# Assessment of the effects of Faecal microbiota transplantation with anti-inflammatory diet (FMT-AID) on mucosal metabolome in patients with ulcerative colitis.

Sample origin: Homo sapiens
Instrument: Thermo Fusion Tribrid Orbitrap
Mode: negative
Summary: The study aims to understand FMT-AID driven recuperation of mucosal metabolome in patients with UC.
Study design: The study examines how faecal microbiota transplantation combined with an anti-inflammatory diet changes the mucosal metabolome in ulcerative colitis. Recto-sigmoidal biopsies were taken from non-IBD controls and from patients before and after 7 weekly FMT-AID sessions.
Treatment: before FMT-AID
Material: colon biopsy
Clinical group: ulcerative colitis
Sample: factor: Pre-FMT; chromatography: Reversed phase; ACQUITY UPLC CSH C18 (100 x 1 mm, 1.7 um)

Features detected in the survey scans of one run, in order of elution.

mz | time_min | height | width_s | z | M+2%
325.2384 | 11.09 | 1.9e4 | 12 | - | -
792.4864 | 11.09 | 1.0e4 | 7 | - | -
540.3622 | 11.12 | 2.4e4 | 7 | - | -
989.7920 | 11.12 | 2.0e4 | 7 | - | -
477.2983 | 11.12 | 9.3e3 | 39 | - | -
454.8499 | 11.12 | 7.9e3 | 7 | - | -
653.4062 | 11.15 | 6.9e4 | 9 | - | -
368.2808 | 11.15 | 5.8e4 | 7 | - | -
552.2038 | 11.15 | 5.3e4 | 9 | - | -
91.0047 | 11.15 | 4.9e4 | 27 | - | -
905.5650 | 11.15 | 3.9e4 | 7 | - | -
902.5904 | 11.15 | 3.5e4 | 7 | - | -
973.6284 | 11.15 | 2.2e4 | 9 | - | -
113.0692 | 11.15 | 1.8e4 | 7 | - | -
453.2629 | 11.15 | 1.7e4 | 34 | - | -
582.2371 | 11.15 | 1.3e4 | 7 | - | -
513.3224 | 11.18 | 4.9e4 | 9 | 1 | -
581.2553 | 11.18 | 4.5e4 | 9 | - | -
468.1825 | 11.18 | 4.3e4 | 9 | 1 | -
512.2996 | 11.18 | 4.0e4 | 7 | - | -
313.2751 | 11.18 | 2.2e4 | 9 | - | -
434.2758 | 11.18 | 9.2e3 | 37 | - | -
473.2827 | 11.21 | 5.6e4 | 85 | - | -
429.1799 | 11.21 | 2.7e4 | 9 | - | -
375.2907 | 11.21 | 1.8e4 | 11 | - | -
311.1810 | 11.21 | 1.7e4 | 27 | - | -
325.1974 | 11.21 | 1.5e4 | 18 | - | -
720.5385 | 11.21 | 1.5e4 | 34 | - | -
227.1290 | 11.21 | 1.0e4 | 48 | - | -
297.1626 | 11.21 | 9.3e3 | 14 | - | -
494.3621 | 11.21 | 8.7e3 | 9 | - | -
114.0559 | 11.21 | 7.1e3 | 27 | - | -
381.1740 | 11.24 | 1.2e5 | 11 | 1 | -
518.3617 | 11.24 | 1.1e5 | 18 | 1 | -
299.0311 | 11.24 | 5.6e4 | 55 | - | -
449.2676 | 11.24 | 5.4e4 | 114 | - | -
334.2598 | 11.24 | 2.8e4 | 94 | - | -
299.2018 | 11.24 | 1.9e4 | 5 | - | -
381.3377 | 11.24 | 1.9e4 | 20 | - | -
381.2471 | 11.24 | 1.6e4 | 101 | - | -
325.1731 | 11.24 | 1.5e4 | 41 | - | -
339.1736 | 11.24 | 1.4e4 | 66 | - | -
634.3340 | 11.27 | 1.2e5 | 9 | 1 | -
556.3176 | 11.27 | 4.7e4 | 9 | - | -
448.2835 | 11.27 | 4.7e4 | 11 | 1 | -
731.4050 | 11.27 | 3.4e4 | 7 | 1 | -
342.2650 | 11.27 | 2.6e4 | 7 | - | -
652.2926 | 11.27 | 2.3e4 | 9 | 1 | -
133.0141 | 11.27 | 1.4e4 | 48 | - | -
440.2231 | 11.27 | 1.2e4 | 9 | - | -
478.1821 | 11.30 | 6.9e4 | 7 | - | -
457.2268 | 11.30 | 6.2e4 | 9 | - | -
999.6437 | 11.30 | 4.6e4 | 9 | - | -
478.3202 | 11.30 | 4.0e4 | 11 | 1 | -
506.3252 | 11.30 | 2.8e4 | 11 | - | -
481.0922 | 11.30 | 2.4e4 | 7 | - | -
475.5202 | 11.30 | 2.3e4 | 7 | - | -
126.0307 | 11.30 | 7.5e3 | 12 | - | -
693.4125 | 11.33 | 1.1e5 | 11 | 1 | -
578.2192 | 11.33 | 8.0e4 | 12 | 1 | -
957.5966 | 11.33 | 7.4e4 | 9 | 1 | -
119.5731 | 11.33 | 3.0e4 | 11 | - | -
91.0131 | 11.33 | 2.9e4 | 36 | - | -
437.3270 | 11.33 | 1.8e4 | 7 | - | -
119.5745 | 11.33 | 1.5e4 | 7 | - | -
136.8915 | 11.33 | 1.2e4 | 16 | - | -
119.8239 | 11.33 | 1.1e4 | 7 | - | -
91.0061 | 11.33 | 9.8e3 | 9 | - | -
173.5383 | 11.36 | 7.4e4 | 11 | - | -
478.1729 | 11.36 | 4.1e4 | 7 | - | -
608.2523 | 11.36 | 3.6e4 | 9 | - | -
361.2154 | 11.36 | 3.5e4 | 11 | - | -
614.2690 | 11.36 | 1.9e4 | 11 | - | -
616.3624 | 11.39 | 5.8e4 | 9 | 1 | -
180.0302 | 11.39 | 1.1e4 | 60 | - | -
431.1896 | 11.42 | 4.8e4 | 9 | 1 | -
344.2808 | 11.42 | 4.0e4 | 9 | - | -
434.3044 | 11.42 | 1.8e4 | 7 | - | -
436.2535 | 11.42 | 1.6e4 | 7 | - | -
447.2516 | 11.42 | 1.1e4 | 71 | - | -
409.2058 | 11.42 | 1.1e4 | 14 | - | -
750.5295 | 11.42 | 8.3e3 | 14 | - | -
667.0635 | 11.42 | 7.6e3 | 21 | - | -
436.3815 | 11.45 | 4.9e4 | 11 | 1 | -
437.2682 | 11.45 | 3.4e4 | 41 | - | -
915.5860 | 11.45 | 3.1e4 | 7 | - | -
327.2907 | 11.45 | 2.7e4 | 14 | - | -
436.1900 | 11.45 | 2.2e4 | 7 | - | -
309.2801 | 11.45 | 1.7e4 | 18 | - | -
414.1360 | 11.45 | 1.1e4 | 7 | - | -
436.1987 | 11.45 | 9.1e3 | 7 | - | -
199.0976 | 11.45 | 7.3e3 | 12 | - | -
536.2087 | 11.48 | 8.3e4 | 11 | 1 | -
873.5750 | 11.48 | 8.1e4 | 7 | 1 | -
486.2990 | 11.48 | 6.5e4 | 12 | 1 | -
973.7970 | 11.48 | 3.7e4 | 11 | 1 | -
109.0705 | 11.48 | 2.3e4 | 9 | - | -
327.1270 | 11.48 | 1.7e4 | 7 | - | -
227.2017 | 11.48 | 1.4e4 | 7 | - | -
109.0717 | 11.48 | 1.1e4 | 7 | - | -
436.1811 | 11.51 | 4.7e4 | 9 | - | -
566.2416 | 11.51 | 4.7e4 | 11 | - | -
409.2725 | 11.51 | 3.6e4 | 11 | - | -
401.1426 | 11.51 | 2.8e4 | 7 | - | -
325.2172 | 11.51 | 2.6e4 | 7 | - | -
572.2584 | 11.51 | 2.5e4 | 11 | - | -
534.2813 | 11.51 | 1.8e4 | 9 | - | -
400.3434 | 11.51 | 1.8e4 | 7 | - | -
369.2051 | 11.51 | 1.6e4 | 7 | - | -
285.2436 | 11.51 | 1.5e4 | 14 | - | -
209.0948 | 11.54 | 7.5e4 | 78 | - | -
377.1427 | 11.54 | 2.2e4 | 7 | - | -
789.5491 | 11.54 | 2.1e4 | 114 | - | -
449.1479 | 11.54 | 1.6e4 | 9 | - | -
431.1757 | 11.54 | 1.6e4 | 7 | - | -
634.2288 | 11.54 | 1.0e4 | 7 | - | -
339.2540 | 11.54 | 9.2e3 | 7 | - | -
277.2174 | 11.57 | 4.6e4 | 11 | - | -
719.5350 | 11.57 | 3.4e4 | 25 | - | -
91.0129 | 11.57 | 3.2e4 | 21 | - | -
439.2835 | 11.57 | 2.8e4 | 9 | - | -
779.5653 | 11.57 | 2.8e4 | 34 | - | -
91.0017 | 11.57 | 2.1e4 | 27 | - | -
660.3500 | 11.57 | 1.5e4 | 7 | - | -
812.5461 | 11.57 | 1.3e4 | 27 | - | -
325.1753 | 11.57 | 1.1e4 | 21 | - | -
339.1878 | 11.57 | 9.2e3 | 20 | - | -
239.1290 | 11.57 | 8.0e3 | 30 | - | -
339.2680 | 11.57 | 7.4e3 | 25 | - | -
516.3462 | 11.60 | 3.8e4 | 14 | 1 | -
572.2977 | 11.60 | 2.6e4 | 11 | - | -
478.3303 | 11.60 | 1.9e4 | 14 | - | -
425.1484 | 11.60 | 1.8e4 | 7 | - | -
832.6081 | 11.60 | 1.3e4 | 23 | - | -
596.3939 | 11.60 | 1.2e4 | 7 | - | -
464.1509 | 11.60 | 1.0e4 | 7 | - | -
598.3081 | 11.60 | 1.0e4 | 25 | - | -
421.2722 | 11.60 | 9.6e3 | 9 | - | -
249.1133 | 11.60 | 9.3e3 | 11 | - | -
169.0869 | 11.60 | 8.3e3 | 18 | - | -
140.0352 | 11.60 | 8.1e3 | 30 | - | -
688.4927 | 11.60 | 7.4e3 | 12 | - | -
341.1794 | 11.63 | 5.8e4 | 57 | - | -
571.2891 | 11.63 | 4.2e4 | 43 | - | -
550.3516 | 11.63 | 3.5e4 | 9 | - | -
506.2867 | 11.63 | 3.2e4 | 11 | - | -
173.9261 | 11.63 | 3.2e4 | 14 | - | -
419.2570 | 11.63 | 3.1e4 | 112 | - | -
568.4949 | 11.63 | 2.9e4 | 20 | 1 | -
415.2256 | 11.63 | 2.6e4 | 112 | - | -
800.5459 | 11.63 | 2.2e4 | 32 | 1 | -
452.2868 | 11.63 | 1.9e4 | 39 | - | -
530.3254 | 11.63 | 1.8e4 | 14 | - | -
850.5615 | 11.63 | 1.5e4 | 28 | - | -
626.5368 | 11.63 | 1.5e4 | 16 | - | -
621.3060 | 11.63 | 1.4e4 | 37 | - | -
359.2958 | 11.63 | 1.3e4 | 12 | - | -
827.5654 | 11.63 | 1.0e4 | 12 | - | -
250.1449 | 11.63 | 1.0e4 | 12 | - | -
520.2678 | 11.63 | 1.0e4 | 34 | - | -
297.1627 | 11.63 | 1.0e4 | 16 | - | -
83.9307 | 11.63 | 9.5e3 | 50 | - | -
433.2365 | 11.63 | 9.5e3 | 34 | - | -
619.2893 | 11.66 | 9.1e4 | 43 | - | -
370.2964 | 11.66 | 8.8e4 | 9 | 1 | -
599.5007 | 11.66 | 7.0e4 | 32 | 1 | -
391.2257 | 11.66 | 6.6e4 | 142 | - | -
778.5622 | 11.66 | 6.0e4 | 36 | - | -
580.3622 | 11.66 | 4.9e4 | 11 | 1 | -
496.2683 | 11.66 | 2.1e4 | 41 | - | -
467.2777 | 11.66 | 2.0e4 | 62 | - | -
694.6363 | 11.66 | 1.5e4 | 27 | - | -
155.0016 | 11.66 | 1.5e4 | 59 | - | -
654.4413 | 11.66 | 1.3e4 | 16 | - | -
311.2289 | 11.66 | 1.1e4 | 36 | - | -
764.5448 | 11.66 | 1.0e4 | 20 | - | -
453.2317 | 11.66 | 9.0e3 | 20 | - | -
508.3410 | 11.69 | 4.2e4 | 14 | 1 | -
562.2244 | 11.69 | 3.8e4 | 11 | 1 | -
360.2677 | 11.69 | 3.5e4 | 11 | - | -
598.2742 | 11.69 | 2.4e4 | 14 | - | -
409.2362 | 11.69 | 2.1e4 | 144 | - | -
142.9289 | 11.69 | 1.2e4 | 27 | - | -
298.2471 | 11.69 | 1.1e4 | 9 | - | -
443.2479 | 11.69 | 1.1e4 | 12 | - | -
325.2487 | 11.69 | 1.0e4 | 37 | - | -
592.2573 | 11.72 | 6.3e4 | 12 | 1 | -
401.1481 | 11.72 | 3.2e4 | 14 | - | -
265.1571 | 11.72 | 2.1e4 | 34 | - | -
462.1944 | 11.72 | 1.6e4 | 12 | - | -
381.2318 | 11.72 | 1.4e4 | 41 | - | -
353.3062 | 11.72 | 1.4e4 | 16 | - | -
511.3102 | 11.72 | 1.2e4 | 30 | - | -
557.2884 | 11.72 | 7.4e3 | 18 | - | -
492.3097 | 11.75 | 1.2e5 | 14 | 1 | -
253.2174 | 11.75 | 3.9e4 | 12 | - | -
408.2159 | 11.75 | 2.1e4 | 55 | - | -
403.1436 | 11.75 | 1.4e4 | 9 | - | -
523.2680 | 11.75 | 8.7e3 | 18 | - | -
309.1746 | 11.78 | 9.1e4 | 123 | 1 | -
